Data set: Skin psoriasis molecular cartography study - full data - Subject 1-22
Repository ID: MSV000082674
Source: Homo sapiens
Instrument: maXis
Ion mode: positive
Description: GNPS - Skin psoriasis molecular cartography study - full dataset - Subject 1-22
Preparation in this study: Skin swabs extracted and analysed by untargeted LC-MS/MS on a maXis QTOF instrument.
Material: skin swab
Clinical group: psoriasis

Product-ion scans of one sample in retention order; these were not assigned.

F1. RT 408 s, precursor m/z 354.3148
strong (>30%): 331.302 332.307 354.318
medium (5-30%): 97.046 99.062 113.081 131.085 152.042 155.181 170.024 170.110 177.134 225.131 227.183 245.228 313.290 331.363 333.284 350.304
weak (<5%): 329.285 339.262 349.314

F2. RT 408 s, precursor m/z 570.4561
strong (>30%): 371.230 570.457
medium (5-30%): 115.075 133.086 169.033 177.111 178.118 189.115 208.108 221.156 283.205 327.208 333.186 372.219 413.038 510.123 553.434 554.432
weak (<5%): 185.122 283.178 283.829 568.455

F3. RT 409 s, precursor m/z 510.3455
strong (>30%): 311.296 312.297 510.346
medium (5-30%): 107.968 133.093 135.093 188.150 213.109 239.154 244.076 253.185 287.199 289.075 297.209 313.301 327.203 328.199 353.172 368.191 421.335 452.154 457.153

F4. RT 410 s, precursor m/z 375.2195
strong (>30%): 295.262
medium (5-30%): 97.095 125.095 155.186 287.109 296.270 329.661

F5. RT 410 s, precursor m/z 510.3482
strong (>30%): 311.295 327.199 510.342
medium (5-30%): 95.085 97.101 131.068 133.088 164.130 183.010 209.136 220.982 221.132 225.190 230.088 247.927 298.201 299.247 312.299 374.347 397.261 398.195 430.405

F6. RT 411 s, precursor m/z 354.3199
strong (>30%): 331.302 354.315
medium (5-30%): 81.067 95.019 98.108 113.079 113.137 133.103 135.079 139.116 149.075 209.081 217.190 221.225 287.240 295.278 332.303 333.298 337.271 349.321 350.320 352.416

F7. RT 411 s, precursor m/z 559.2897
strong (>30%): 559.287
medium (5-30%): 89.059 199.088 270.174 283.260 439.337 479.398 480.410
weak (<5%): 205.080 209.109 259.176 269.254 325.168 372.193 433.053 435.314 441.223 441.349 497.343 500.190 513.016 521.381

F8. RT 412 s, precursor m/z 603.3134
strong (>30%): 603.319
medium (5-30%): 170.092 176.060 193.107 215.121 412.291 483.379
weak (<5%): 116.069 118.080 175.092 311.291 331.220 338.097 339.217 445.097 489.225 499.356 520.288 523.351 553.268 560.421 601.281

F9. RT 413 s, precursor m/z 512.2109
strong (>30%): 512.211
medium (5-30%): 391.149 395.202 435.373 510.347
weak (<5%): 125.099 168.040 233.196 233.235 235.968 250.100 271.094 281.004 319.218 373.179 391.114 433.163 449.322 451.287 453.172 457.153 473.358

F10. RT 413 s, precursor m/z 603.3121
strong (>30%): 603.313
medium (5-30%): 118.087 133.085 155.083 483.371 490.237 512.226 523.420 524.429
weak (<5%): 265.105 271.145 277.100 305.154 381.147 485.101 485.363 489.226 499.376 511.220 540.339 600.059 600.239

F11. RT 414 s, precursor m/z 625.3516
strong (>30%): 545.402 622.025 623.029
medium (5-30%): 227.931 248.919 331.952 391.974 413.974 477.977 540.009 546.403
weak (<5%): 177.124 207.986 225.939 229.931 331.007 352.948 353.954 547.406

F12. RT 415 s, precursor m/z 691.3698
strong (>30%): 691.367
medium (5-30%): 571.418 572.418
weak (<5%): 175.132 193.109 225.157 261.141 265.099 298.096 427.132 455.181 461.068 468.353 470.729 481.371 483.363 503.294 511.208 527.393 587.411 611.479 688.487

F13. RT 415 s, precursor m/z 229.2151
strong (>30%): 229.218
medium (5-30%): 109.101 115.074 116.002 121.100 122.073 175.123

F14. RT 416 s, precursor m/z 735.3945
strong (>30%): 735.399
medium (5-30%): 615.443
weak (<5%): 140.067 231.172 239.081 243.109 256.129 271.150 291.215 302.046 305.077 338.235 347.291 475.299 508.203 592.380 616.442 633.457 634.468 635.458 655.503 701.394

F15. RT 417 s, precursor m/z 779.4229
strong (>30%): 779.423
medium (5-30%): 659.484 660.483 678.499
weak (<5%): 210.992 239.148 243.121 275.028 283.118 283.268 285.269 293.206 303.223 327.210 329.300 371.152 615.466 661.470 669.386 678.454 679.495 736.037

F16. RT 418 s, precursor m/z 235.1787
strong (>30%): 235.177
medium (5-30%): 87.099 122.096 177.074 193.947

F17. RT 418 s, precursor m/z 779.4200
strong (>30%): 779.416
medium (5-30%): 659.465 677.480 678.488 693.988 699.528
weak (<5%): 133.086 161.130 311.197 371.118 372.739 441.231 443.228 493.170 493.297 537.348 539.372 660.462 676.523 679.493 733.189 736.054

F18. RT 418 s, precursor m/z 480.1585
strong (>30%): 150.011 223.063 299.064 396.289 478.190
medium (5-30%): 121.103 207.032 208.023 225.037 226.046 268.977 281.050 282.049 286.005 297.085 298.268 300.102 315.288 442.229 463.273 465.379 478.309

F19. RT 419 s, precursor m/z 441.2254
strong (>30%): 441.222
medium (5-30%): 151.100 169.033 229.177 243.138 411.165 422.364 439.310

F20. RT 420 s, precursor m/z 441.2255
strong (>30%): 441.230
medium (5-30%): 101.068 151.097 165.128 235.140 348.056 362.337 415.255 423.374 439.264 439.327 439.379
weak (<5%): 323.152 427.351

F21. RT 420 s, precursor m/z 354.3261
strong (>30%): 313.290 331.300
medium (5-30%): 117.066 131.087 142.110 148.084 161.135 169.125 189.162 245.217 245.243 251.276 263.257 273.227 297.145 314.298 319.216 325.774 332.316 333.313 349.309 352.337

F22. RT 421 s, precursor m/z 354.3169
strong (>30%): 331.302 354.317
medium (5-30%): 97.046 129.070 131.088 147.087 152.005 181.083 183.011 218.990 225.277 261.219 263.238 271.240 313.295 314.292 315.296 332.304 333.303 349.327
weak (<5%): 295.176 311.285

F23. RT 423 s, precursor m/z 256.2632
strong (>30%): 155.035 201.211 237.225 239.173 240.100

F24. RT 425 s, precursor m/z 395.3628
strong (>30%): 159.116 227.185 395.365
medium (5-30%): 95.083 145.096 177.162 187.148 199.147 201.060 201.134 232.113 299.269 311.187 331.210 353.129 378.289

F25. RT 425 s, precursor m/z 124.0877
strong (>30%): 124.037 124.086
medium (5-30%): 123.091
weak (<5%): 123.041

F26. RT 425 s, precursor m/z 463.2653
strong (>30%): 383.312
medium (5-30%): 225.039 383.383 384.320 416.370 463.260
weak (<5%): 103.047 109.098 185.955 203.143 345.166 361.330 368.305

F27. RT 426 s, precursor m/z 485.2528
strong (>30%): 485.250
medium (5-30%): 95.047 109.101 161.131 195.123 215.183 263.130 303.196 337.112 343.932 361.283 367.803 431.232 465.259 483.363
weak (<5%): 191.105 385.331

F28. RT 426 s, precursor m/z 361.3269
strong (>30%): 151.096
medium (5-30%): 80.947 133.083 163.076 185.045 217.190 299.303 332.923 344.131 345.089 361.331

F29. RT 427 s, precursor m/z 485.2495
strong (>30%): 485.256
medium (5-30%): 137.051 279.191 283.127 313.276 341.937 405.386
weak (<5%): 233.186 301.059 319.105 325.211 352.736 353.269 369.200 375.165 375.191 406.350

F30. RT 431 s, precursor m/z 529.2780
strong (>30%): 529.281
medium (5-30%): 239.154 527.192
weak (<5%): 177.046 177.110 237.217 255.172 311.295 314.208 353.273 379.306 387.260 400.993 409.340 426.315 449.377 451.366 471.188 486.236 509.360 519.319

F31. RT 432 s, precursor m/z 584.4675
strong (>30%): 584.471
medium (5-30%): 106.088 133.084 163.116 182.160 219.176 239.189 241.262 249.118 295.110 297.093 301.223 327.189 341.152 371.231 407.306 480.901 524.253 529.275 543.354 567.450 581.387

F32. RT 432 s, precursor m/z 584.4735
strong (>30%): 567.450 584.465
medium (5-30%): 89.055 133.087 161.094 177.109 209.111 241.250 266.894 277.181 285.274 294.207 337.231 371.227 447.235 481.179 539.169 568.439 569.449 581.354 581.434 582.370

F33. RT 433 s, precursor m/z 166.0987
strong (>30%): 121.072 124.081 149.058

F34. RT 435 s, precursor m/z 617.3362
strong (>30%): 617.328
medium (5-30%): 89.060 164.112 311.293 497.376
weak (<5%): 95.084 133.080 140.067 144.079 151.073 186.094 195.967 271.129 282.043 335.179 367.297 450.348 473.282 496.365 537.361 538.367 540.026

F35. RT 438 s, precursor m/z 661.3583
strong (>30%): 661.358
medium (5-30%): 541.401
weak (<5%): 133.084 155.083 177.116 205.146 223.098 239.089 258.131 265.107 265.141 307.105 311.311 317.247 361.200 425.301 453.375 471.351 542.410 581.457 582.473 624.443

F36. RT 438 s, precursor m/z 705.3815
strong (>30%): 705.384
medium (5-30%): 585.434
weak (<5%): 176.925 227.134 280.104 284.116 287.151 309.194 311.151 312.302 344.107 377.967 379.288 417.255 453.371 457.277 497.380 586.442 604.457 617.327 625.437 625.500

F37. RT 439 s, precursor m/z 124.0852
strong (>30%): 124.087
medium (5-30%): 124.038
weak (<5%): 123.091 124.115

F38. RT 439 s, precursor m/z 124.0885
strong (>30%): 124.087
medium (5-30%): 84.068
weak (<5%): 107.057

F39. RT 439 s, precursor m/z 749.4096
strong (>30%): 749.410
medium (5-30%): 629.459 630.465
weak (<5%): 133.090 152.040 263.095 293.282 295.218 308.195 309.275 339.308 350.165 355.249 405.300 417.323 425.283 549.287 586.446 635.330 647.463 648.489 669.511

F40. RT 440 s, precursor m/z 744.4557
strong (>30%): 647.472 648.474
medium (5-30%): 133.046 213.114 231.058 247.096 255.158 260.197 283.264 293.138 311.208 417.268 457.318 491.323 647.738 649.488 663.452
weak (<5%): 175.126 529.148 558.353 559.439 647.905

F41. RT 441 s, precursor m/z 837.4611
strong (>30%): 837.455
medium (5-30%): 325.194 717.519 733.604 736.531 757.570
weak (<5%): 133.083 143.078 159.074 177.119 179.101 239.130 329.096 346.146 355.180 435.326 525.143 533.306 593.540 674.489 737.549 785.028

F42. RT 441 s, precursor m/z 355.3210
strong (>30%): 331.301
medium (5-30%): 75.026 77.008 95.015 97.103 113.083 128.087 131.088 142.117 226.207 239.224 247.246 265.256 281.137 313.293 332.309 333.037 333.303 341.207 349.307 353.285 355.320

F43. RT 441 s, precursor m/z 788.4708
strong (>30%): 691.492 692.500
medium (5-30%): 161.134 168.039 239.156 263.165 457.257 463.232 689.434 693.493 705.421
weak (<5%): 477.188 773.256 786.592

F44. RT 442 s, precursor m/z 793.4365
strong (>30%): 793.435
medium (5-30%): 177.109 196.009 198.060 292.238 467.328 673.477 674.483 692.527
weak (<5%): 117.090 125.092 199.095 228.129 256.183 309.271 349.260 357.341 365.292 453.242 693.497 698.981 713.525

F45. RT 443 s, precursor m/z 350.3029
strong (>30%): 350.307
medium (5-30%): 191.180 333.265

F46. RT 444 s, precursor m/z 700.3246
strong (>30%): 659.289 660.287
medium (5-30%): 337.019 661.291 677.292
weak (<5%): 199.093 637.306

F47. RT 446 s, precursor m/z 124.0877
strong (>30%): 124.035 124.087

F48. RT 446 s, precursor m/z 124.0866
strong (>30%): 124.087
weak (<5%): 107.056

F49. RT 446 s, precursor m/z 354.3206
strong (>30%): 331.300 354.319
medium (5-30%): 107.053 111.118 117.069 118.073 121.070 147.083 313.298 332.305
weak (<5%): 117.037 119.066 131.090 135.083 157.105 159.116 321.128 333.309

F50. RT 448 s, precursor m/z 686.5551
strong (>30%): 133.085 311.293 686.551
medium (5-30%): 90.063 97.099 131.070 175.098 183.100 312.295 335.212 379.207 410.343 411.804 426.316 567.231 595.339 598.458 669.500 670.534 680.417 683.451 684.451

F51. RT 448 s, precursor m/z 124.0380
strong (>30%): 124.036
medium (5-30%): 108.078 116.974

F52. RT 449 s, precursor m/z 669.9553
strong (>30%): 89.058 117.093 133.085 177.110 221.139 243.151 311.295 667.484 667.982 669.961
medium (5-30%): 99.115 135.108 169.198 283.174 301.142 327.190 333.190 375.198 377.207 397.210 661.441 661.932

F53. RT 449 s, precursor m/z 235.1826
strong (>30%): 235.179
medium (5-30%): 86.094 95.086

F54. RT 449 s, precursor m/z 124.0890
strong (>30%): 124.086
medium (5-30%): 123.093 124.038

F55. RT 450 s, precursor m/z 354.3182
strong (>30%): 331.301 354.318
medium (5-30%): 80.946 90.044 90.979 117.071 130.872 131.086 131.127 147.080 175.138 207.065 211.046 313.295 330.291 332.307 349.308

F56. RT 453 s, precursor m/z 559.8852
strong (>30%): 89.061 133.086 177.112
medium (5-30%): 111.115 121.058 166.091 178.113 188.105 199.129 210.125 233.108 236.138 287.141 313.309 333.191 375.200 377.214 437.771 471.331 502.351 548.889 557.400

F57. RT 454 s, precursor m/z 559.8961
strong (>30%): 89.058 93.066 102.061 117.095 124.078 133.085 177.109 183.205 205.151 221.143 269.286 283.174 388.281 439.255 473.308 499.358 503.300 504.841
medium (5-30%): 313.278 334.197 425.371 486.384

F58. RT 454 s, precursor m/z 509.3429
strong (>30%): 509.347
medium (5-30%): 82.028 89.057 97.098 119.016 124.046 133.080 134.085 144.110 180.112 199.174 247.168 283.172 290.145 341.246 377.216 384.290 395.323 449.300 449.356 493.398 507.294

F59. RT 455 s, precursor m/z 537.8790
strong (>30%): 89.060 113.138 117.094 133.089 177.112 221.140 269.283 333.196 421.234 535.901
medium (5-30%): 85.100 105.077 156.180 232.129 265.162 311.305 375.355 377.213 520.438 529.365 529.405 537.881

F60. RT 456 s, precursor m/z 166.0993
strong (>30%): 124.084 166.097
medium (5-30%): 80.948 148.090 151.008
